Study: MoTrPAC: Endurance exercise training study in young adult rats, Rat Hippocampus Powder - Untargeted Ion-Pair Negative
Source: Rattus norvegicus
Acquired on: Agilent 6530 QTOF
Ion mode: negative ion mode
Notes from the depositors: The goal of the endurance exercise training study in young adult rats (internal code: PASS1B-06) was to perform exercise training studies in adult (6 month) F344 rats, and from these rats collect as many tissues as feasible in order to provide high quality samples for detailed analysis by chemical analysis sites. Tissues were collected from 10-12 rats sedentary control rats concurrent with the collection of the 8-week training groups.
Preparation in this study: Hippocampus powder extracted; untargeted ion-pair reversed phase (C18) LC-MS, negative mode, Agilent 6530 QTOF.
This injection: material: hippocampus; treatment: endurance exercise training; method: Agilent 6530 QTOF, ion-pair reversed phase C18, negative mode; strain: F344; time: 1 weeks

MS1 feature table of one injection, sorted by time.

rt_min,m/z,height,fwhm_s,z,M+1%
13.72,837.056,2.0e3,16,-,-
13.72,717.040,1.9e3,11,-,-
13.72,835.046,1.9e3,12,-,-
13.72,802.056,1.9e3,28,-,-
13.72,786.054,1.8e3,32,-,-
13.72,681.015,1.8e3,18,-,-
13.72,758.043,1.7e3,17,-,-
13.72,792.043,1.7e3,13,-,-
13.72,806.055,1.6e3,30,-,-
13.72,794.048,1.6e3,16,-,-
13.72,692.044,1.5e3,17,-,-
13.72,891.064,1.5e3,13,-,-
13.72,630.031,1.4e3,19,-,-
13.72,750.049,1.3e3,4,-,-
13.72,947.082,1.3e3,9,-,-
13.72,886.063,1.3e3,19,-,-
13.72,674.039,1.2e3,11,-,-
13.72,511.022,1.1e3,15,-,-
13.72,601.013,9.7e2,6,-,-
13.72,900.046,9.6e2,9,-,-
13.72,938.084,9.4e2,7,-,-
13.74,881.067,1.5e3,12,-,-
13.74,738.055,1.4e3,13,-,-
13.74,744.039,1.3e3,14,-,-
13.74,874.054,1.2e3,26,-,-
13.74,929.075,1.1e3,11,-,-
13.74,391.287,1.1e3,5,-,-
13.74,951.058,1.0e3,14,-,-
13.75,141.017,4.4e3,8,-,-
13.75,757.525,3.2e3,4,1,64
13.75,796.495,2.3e3,8,1,67
13.75,779.043,2.3e3,23,-,-
13.75,753.052,2.0e3,18,-,-
13.75,783.053,2.0e3,18,-,-
13.75,143.992,1.6e3,7,-,-
13.75,760.049,1.6e3,13,-,-
13.75,828.057,1.5e3,17,-,-
13.75,875.069,1.3e3,11,-,-
13.75,625.017,1.2e3,14,-,-
13.75,897.038,1.2e3,16,-,-
13.75,830.051,1.2e3,13,-,-
13.75,933.064,1.2e3,4,-,-
13.75,913.060,1.2e3,16,-,-
13.75,858.069,1.2e3,8,-,-
13.75,623.023,1.1e3,10,-,-
13.75,945.058,1.0e3,22,-,-
13.75,910.082,1.0e3,11,-,-
13.77,995.659,2.1e3,4,-,-
13.77,825.055,1.9e3,22,1,74
13.77,663.029,1.9e3,34,-,-
13.77,782.481,1.7e3,5,-,-
13.77,835.568,1.7e3,8,-,-
13.77,865.055,1.7e3,8,-,-
13.77,726.038,1.6e3,21,-,-
13.77,770.048,1.6e3,36,-,-
13.77,804.528,1.4e3,5,-,-
13.77,814.058,1.4e3,19,-,-
13.77,885.074,1.3e3,8,-,-
13.77,884.069,1.3e3,28,-,-
13.77,703.364,1.2e3,5,-,-
13.77,898.069,1.2e3,30,-,-
13.77,832.593,1.2e3,5,-,-
13.77,706.051,1.1e3,8,-,-
13.79,525.344,3.8e3,6,1,34
13.79,737.031,2.2e3,6,-,-
13.79,731.025,2.1e3,22,-,-
13.79,231.944,2.1e3,28,-,-
13.79,838.060,1.9e3,37,-,-
13.79,790.051,1.9e3,32,-,-
13.79,691.024,1.8e3,9,-,-
13.79,764.049,1.7e3,5,-,-
13.79,724.037,1.6e3,23,-,-
13.79,919.045,1.6e3,7,-,-
13.79,740.046,1.4e3,9,-,-
13.79,818.066,1.4e3,12,-,-
13.79,856.067,1.4e3,17,-,-
13.79,832.060,1.4e3,27,-,-
13.79,611.033,1.4e3,7,-,-
13.79,712.041,1.3e3,12,-,-
13.79,718.050,1.2e3,12,-,-
13.79,615.017,1.2e3,14,-,-
13.79,793.525,1.2e3,6,-,-
13.79,605.006,1.1e3,9,-,-
13.79,925.646,1.0e3,5,-,-
13.79,943.079,1.0e3,18,1,88
13.79,644.022,9.7e2,9,-,-
13.80,804.051,1.8e3,30,-,-
13.80,780.049,1.7e3,16,-,-
13.80,792.055,1.6e3,20,-,-
13.80,842.053,1.6e3,16,-,-
13.80,822.056,1.6e3,31,-,-
13.80,750.040,1.3e3,8,-,-
13.80,878.076,1.3e3,14,-,-
13.80,629.018,1.2e3,11,-,-
13.80,903.063,1.2e3,10,1,91
13.80,957.049,1.2e3,14,-,-
13.80,906.084,1.1e3,10,-,-
13.80,635.006,1.1e3,9,-,-
13.82,571.854,3.0e3,56,-,-
13.82,669.019,2.2e3,11,1,48
13.82,788.049,1.9e3,21,-,-
13.82,752.049,1.7e3,16,-,-
13.82,841.055,1.7e3,11,-,-
13.82,637.013,1.4e3,18,-,-
13.82,714.023,1.3e3,11,-,-
13.82,914.075,1.2e3,9,-,-
13.82,895.053,1.2e3,11,-,-
13.82,888.076,1.1e3,17,-,-
13.82,900.067,1.1e3,22,-,-
13.82,712.412,1.1e3,6,-,-
13.82,894.068,1.0e3,26,-,-
13.82,936.072,9.9e2,9,-,-
13.84,401.899,3.1e3,32,-,-
13.84,715.030,2.0e3,11,-,-
13.84,830.063,1.8e3,29,-,-
13.84,669.027,1.8e3,7,1,59
13.84,790.042,1.6e3,7,-,-
13.84,836.054,1.6e3,42,-,-
13.84,848.070,1.5e3,9,-,-
13.84,880.066,1.5e3,26,-,-
13.84,649.012,1.4e3,12,-,-
13.84,854.060,1.4e3,28,-,-
13.84,655.010,1.3e3,9,-,-
13.84,746.030,1.3e3,8,-,-
13.84,846.061,1.3e3,7,-,-
13.84,912.075,1.2e3,24,-,-
13.84,572.312,1.2e3,17,-,-
13.84,609.022,9.9e2,9,-,-
13.85,496.308,2.1e3,8,-,-
13.85,775.035,1.8e3,11,-,-
13.85,778.046,1.8e3,19,-,-
13.85,816.053,1.7e3,16,-,-
13.85,789.036,1.7e3,17,-,-
13.85,799.044,1.7e3,18,-,-
13.85,1123.002,1.5e3,36,-,-
13.85,870.063,1.5e3,16,-,-
13.85,802.054,1.5e3,15,-,-
13.85,754.056,1.4e3,13,-,-
13.85,858.051,1.4e3,14,-,-
13.85,796.044,1.3e3,5,-,-
13.85,724.048,1.3e3,7,-,-
13.85,886.072,1.3e3,12,-,-
13.85,690.052,1.2e3,8,-,-
13.87,656.831,3.5e3,67,-,-
13.87,486.876,2.3e3,64,-,-
13.87,693.022,1.7e3,22,-,-
13.87,840.053,1.6e3,6,-,-
13.87,287.122,1.6e3,5,-,-
13.87,801.036,1.5e3,10,-,-
13.87,675.025,1.4e3,18,1,64
13.87,863.051,1.2e3,11,-,-
13.87,634.026,1.1e3,6,-,-
13.87,954.058,1.1e3,14,-,-
13.87,1171.046,1.0e3,12,-,-
13.89,826.047,1.7e3,8,-,-
13.89,805.038,1.5e3,8,-,-
13.89,860.053,1.5e3,10,1,75
13.89,864.067,1.5e3,5,1,75
13.89,742.040,1.5e3,11,-,-
13.89,1040.040,1.4e3,38,-,-
13.89,756.039,1.3e3,13,-,-
13.89,811.040,1.3e3,8,-,-
13.89,782.043,1.3e3,7,-,-
13.89,854.068,1.2e3,10,-,-
13.89,851.069,1.1e3,8,-,-
13.89,839.041,1.1e3,5,-,-
13.90,667.012,1.5e3,7,-,-
13.90,514.360,1.4e3,5,-,-
13.90,1145.061,1.2e3,7,-,-
13.90,891.048,1.1e3,6,-,-
13.90,728.049,1.0e3,11,-,-
13.92,367.212,4.0e3,6,-,-
13.92,132.924,2.1e3,8,-,-
13.92,426.262,1.5e3,7,-,-
13.92,822.051,1.4e3,17,-,-
13.92,784.070,1.2e3,7,-,-
13.92,917.049,1.1e3,8,-,-
13.92,1051.055,9.5e2,7,-,-
13.92,493.331,9.4e2,6,-,-
13.94,820.059,1.7e3,37,-,-
13.94,1117.053,1.5e3,8,-,-
13.94,941.049,1.1e3,8,-,-
13.95,721.031,1.6e3,10,-,-
13.95,776.042,1.3e3,6,-,-
13.95,657.023,1.1e3,4,-,-
13.95,848.060,1.1e3,7,-,-
13.95,901.046,1.1e3,16,-,-
13.95,852.048,1.1e3,14,-,-
13.95,950.073,1.0e3,8,-,-
13.97,411.250,2.9e3,5,-,-
13.97,490.236,1.7e3,5,-,-
13.97,739.030,1.6e3,6,-,-
13.97,749.020,1.4e3,9,1,67
13.97,1099.046,1.4e3,10,-,-
13.97,830.144,1.3e3,4,-,-
13.97,795.042,1.3e3,7,-,-
13.97,816.052,1.3e3,16,-,-
13.97,919.032,1.2e3,8,-,-
13.97,1109.045,1.2e3,9,-,-
13.97,764.035,1.1e3,8,-,-
